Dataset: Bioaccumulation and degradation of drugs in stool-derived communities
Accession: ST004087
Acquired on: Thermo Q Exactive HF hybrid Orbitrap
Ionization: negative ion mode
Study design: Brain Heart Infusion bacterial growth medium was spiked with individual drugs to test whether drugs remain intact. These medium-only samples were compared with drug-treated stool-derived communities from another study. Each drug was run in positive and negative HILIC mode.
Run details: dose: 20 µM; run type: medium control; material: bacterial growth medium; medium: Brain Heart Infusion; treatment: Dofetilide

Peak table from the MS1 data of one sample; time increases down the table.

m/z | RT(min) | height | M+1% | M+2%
186.056 | 0.41 | 2.5e5 | - | -
141.001 | 0.42 | 1.2e6 | - | -
293.176 | 0.42 | 1.2e6 | 14 | -
214.087 | 0.42 | 6.8e5 | - | -
198.150 | 0.42 | 5.8e5 | - | -
194.118 | 0.42 | 5.7e5 | - | -
228.103 | 0.42 | 5.4e5 | - | -
367.231 | 0.42 | 5.0e5 | 20 | -
166.087 | 0.42 | 4.7e5 | - | -
309.171 | 0.42 | 4.3e5 | - | -
253.145 | 0.42 | 3.7e5 | - | -
305.023 | 0.42 | 2.7e5 | - | -
198.023 | 0.42 | 2.5e5 | - | -
323.014 | 0.42 | 2.1e5 | - | -
269.006 | 0.42 | 1.7e5 | - | -
337.030 | 0.42 | 1.7e5 | - | -
253.011 | 0.42 | 1.3e5 | - | -
202.051 | 0.42 | 1.3e5 | - | -
351.009 | 0.42 | 1.3e5 | - | -
204.066 | 0.42 | 1.5e6 | - | -
149.024 | 0.42 | 1.4e6 | - | -
172.040 | 0.42 | 1.3e6 | - | -
164.035 | 0.42 | 1.3e6 | - | -
181.050 | 0.42 | 1.0e6 | - | -
459.280 | 0.42 | 1.0e6 | 31 | -
123.008 | 0.42 | 1.0e6 | - | -
223.020 | 0.42 | 8.3e5 | - | -
241.010 | 0.42 | 7.3e5 | - | -
313.177 | 0.42 | 6.9e5 | - | -
209.004 | 0.42 | 6.8e5 | - | -
299.161 | 0.42 | 6.7e5 | - | -
214.108 | 0.42 | 6.7e5 | - | -
172.080 | 0.42 | 6.3e5 | - | -
191.013 | 0.42 | 5.8e5 | - | -
184.134 | 0.42 | 5.6e5 | - | -
273.017 | 0.42 | 5.4e5 | - | -
173.093 | 0.42 | 5.0e5 | - | -
228.160 | 0.42 | 4.6e5 | - | -
135.044 | 0.42 | 4.5e5 | - | -
205.029 | 0.42 | 4.3e5 | - | -
109.029 | 0.42 | 4.2e5 | - | -
214.145 | 0.42 | 4.1e5 | - | -
179.034 | 0.42 | 4.0e5 | - | -
255.026 | 0.42 | 3.9e5 | - | -
341.208 | 0.42 | 3.4e5 | - | -
262.145 | 0.42 | 3.3e5 | - | -
239.015 | 0.42 | 3.0e5 | - | -
237.035 | 0.42 | 2.9e5 | - | -
259.001 | 0.42 | 2.8e5 | - | -
226.995 | 0.42 | 2.5e5 | - | -
483.103 | 0.42 | 2.3e5 | - | -
141.016 | 0.42 | 2.3e5 | - | -
271.021 | 0.42 | 2.3e5 | - | -
287.032 | 0.42 | 2.2e5 | - | -
485.101 | 0.42 | 2.2e5 | - | -
301.012 | 0.42 | 2.1e5 | - | -
171.007 | 0.42 | 2.1e5 | - | -
319.039 | 0.42 | 2.1e5 | - | -
253.030 | 0.42 | 2.0e5 | - | -
363.029 | 0.42 | 1.9e5 | - | -
257.005 | 0.42 | 1.9e5 | - | -
289.012 | 0.42 | 1.9e5 | - | -
225.149 | 0.42 | 1.8e5 | - | -
283.076 | 0.42 | 1.8e5 | - | -
283.021 | 0.42 | 1.8e5 | - | -
249.018 | 0.42 | 1.8e5 | - | -
206.064 | 0.42 | 1.7e5 | - | -
268.130 | 0.42 | 1.7e5 | - | -
315.028 | 0.42 | 1.7e5 | - | -
333.018 | 0.42 | 1.7e5 | - | -
173.023 | 0.42 | 1.7e5 | - | -
317.007 | 0.42 | 1.6e5 | - | -
353.025 | 0.42 | 1.6e5 | - | -
145.007 | 0.42 | 1.5e5 | - | -
193.097 | 0.42 | 1.5e5 | - | -
211.134 | 0.42 | 1.3e5 | - | -
269.042 | 0.42 | 1.3e5 | - | -
229.098 | 0.43 | 1.4e6 | 14 | -
180.878 | 0.43 | 1.1e6 | - | -
144.991 | 0.43 | 1.1e6 | - | -
249.153 | 0.43 | 1.0e6 | - | -
235.926 | 0.43 | 9.0e5 | - | -
277.184 | 0.43 | 8.5e5 | 20 | -
153.022 | 0.43 | 8.5e5 | - | -
174.056 | 0.43 | 7.9e5 | - | -
186.040 | 0.43 | 7.8e5 | - | -
226.018 | 0.43 | 7.6e5 | - | -
79.956 | 0.43 | 7.3e5 | - | -
217.018 | 0.43 | 7.2e5 | - | -
215.038 | 0.43 | 7.1e5 | - | -
176.997 | 0.43 | 7.0e5 | - | -
127.000 | 0.43 | 6.9e5 | - | -
153.019 | 0.43 | 6.6e5 | - | -
291.200 | 0.43 | 6.4e5 | - | -
428.186 | 0.43 | 6.3e5 | - | -
249.985 | 0.43 | 6.1e5 | - | -
201.022 | 0.43 | 5.4e5 | - | -
224.935 | 0.43 | 5.3e5 | - | -
190.896 | 0.43 | 5.0e5 | - | -
137.024 | 0.43 | 4.8e5 | - | -
172.991 | 0.43 | 4.8e5 | - | -
128.996 | 0.43 | 4.6e5 | - | -
305.216 | 0.43 | 4.5e5 | - | -
92.995 | 0.43 | 4.3e5 | - | -
155.873 | 0.43 | 4.0e5 | - | -
354.240 | 0.43 | 3.7e5 | - | -
266.964 | 0.43 | 3.7e5 | - | -
230.013 | 0.43 | 3.5e5 | - | -
159.924 | 0.43 | 3.4e5 | - | -
188.002 | 0.43 | 2.9e5 | - | -
329.234 | 0.43 | 2.8e5 | - | -
207.008 | 0.43 | 2.4e5 | - | -
311.169 | 0.43 | 2.3e5 | - | -
293.049 | 0.43 | 2.1e5 | - | -
204.993 | 0.43 | 2.0e5 | - | -
251.015 | 0.43 | 1.9e5 | - | -
299.016 | 0.43 | 1.9e5 | - | -
319.231 | 0.43 | 1.9e5 | - | -
165.066 | 0.43 | 1.7e5 | - | -
236.999 | 0.43 | 1.7e5 | - | -
221.024 | 0.43 | 1.7e5 | - | -
267.010 | 0.43 | 1.6e5 | - | -
321.018 | 0.43 | 1.6e5 | - | -
381.019 | 0.43 | 1.6e5 | - | -
349.013 | 0.43 | 1.6e5 | - | -
331.022 | 0.43 | 1.5e5 | - | -
281.025 | 0.43 | 1.5e5 | - | -
325.185 | 0.43 | 1.5e5 | - | -
175.002 | 0.43 | 1.5e5 | - | -
269.140 | 0.43 | 1.3e5 | - | -
235.003 | 0.43 | 1.3e5 | - | -
224.999 | 0.43 | 1.3e5 | - | -
183.848 | 0.44 | 1.2e6 | - | -
185.845 | 0.44 | 7.9e5 | - | -
299.919 | 0.44 | 3.7e5 | - | -
165.019 | 0.44 | 3.2e5 | - | -
239.997 | 0.44 | 2.9e5 | - | -
252.948 | 0.44 | 2.7e5 | - | -
146.923 | 0.44 | 2.4e5 | - | -
188.071 | 0.44 | 2.3e5 | - | -
212.002 | 0.44 | 2.2e5 | - | -
176.071 | 0.44 | 1.7e5 | - | -
247.120 | 0.44 | 1.6e5 | - | -
189.931 | 0.44 | 1.5e5 | - | -
299.198 | 0.44 | 1.5e5 | - | -
386.841 | 0.44 | 1.4e5 | - | -
181.098 | 0.44 | 1.5e6 | - | -
128.948 | 0.44 | 9.6e5 | - | -
213.070 | 0.44 | 8.6e5 | - | -
175.061 | 0.44 | 7.0e5 | - | -
167.046 | 0.44 | 2.9e5 | - | -
137.035 | 0.44 | 2.3e5 | - | -
199.108 | 0.44 | 2.1e5 | - | -
119.975 | 0.44 | 1.4e5 | - | -
404.105 | 0.44 | 1.4e5 | - | -
187.861 | 0.45 | 1.3e6 | - | -
189.858 | 0.45 | 7.2e5 | - | -
130.943 | 0.45 | 5.0e5 | - | -
151.051 | 0.45 | 3.1e5 | - | -
173.926 | 0.45 | 2.8e5 | - | -
255.822 | 0.45 | 2.2e5 | - | -
257.819 | 0.45 | 2.2e5 | - | -
248.922 | 0.45 | 2.1e5 | - | -
214.880 | 0.45 | 1.8e5 | - | -
139.006 | 0.45 | 1.7e5 | - | -
437.291 | 0.45 | 1.5e5 | - | -
191.855 | 0.45 | 1.4e5 | - | -
276.018 | 0.45 | 1.4e5 | - | -
94.994 | 0.46 | 1.2e6 | - | -
242.013 | 0.46 | 7.4e5 | - | -
164.836 | 0.46 | 5.8e5 | - | -
129.019 | 0.46 | 3.9e5 | - | -
180.899 | 0.46 | 3.9e5 | - | -
146.965 | 0.46 | 3.2e5 | - | -
170.870 | 0.46 | 2.0e5 | - | -
136.909 | 0.46 | 1.9e5 | - | -
277.062 | 0.46 | 1.7e5 | - | -
207.918 | 0.46 | 1.6e5 | - | -
182.896 | 0.46 | 1.5e5 | - | -
141.867 | 0.46 | 1.4e5 | - | -
129.975 | 0.46 | 1.4e5 | - | -
99.044 | 0.46 | 1.4e5 | - | -
233.971 | 0.46 | 1.3e5 | - | -
319.126 | 0.46 | 1.3e5 | - | -
215.033 | 0.47 | 3.9e5 | - | -
421.187 | 0.47 | 3.6e5 | 21 | -
167.931 | 0.47 | 2.9e5 | - | -
128.959 | 0.47 | 2.2e5 | - | -
204.027 | 0.47 | 1.9e5 | - | -
134.864 | 0.47 | 1.8e5 | - | -
261.078 | 0.47 | 1.5e5 | - | -
102.956 | 0.47 | 1.5e5 | - | -
411.158 | 0.47 | 1.3e5 | - | -
214.087 | 0.47 | 1.3e6 | 12 | -
231.089 | 0.47 | 1.3e6 | 13 | -
116.928 | 0.47 | 1.0e6 | - | -
222.113 | 0.47 | 5.3e5 | - | -
189.040 | 0.47 | 5.2e5 | - | -
140.985 | 0.47 | 3.1e5 | - | -
225.061 | 0.47 | 2.8e5 | - | -
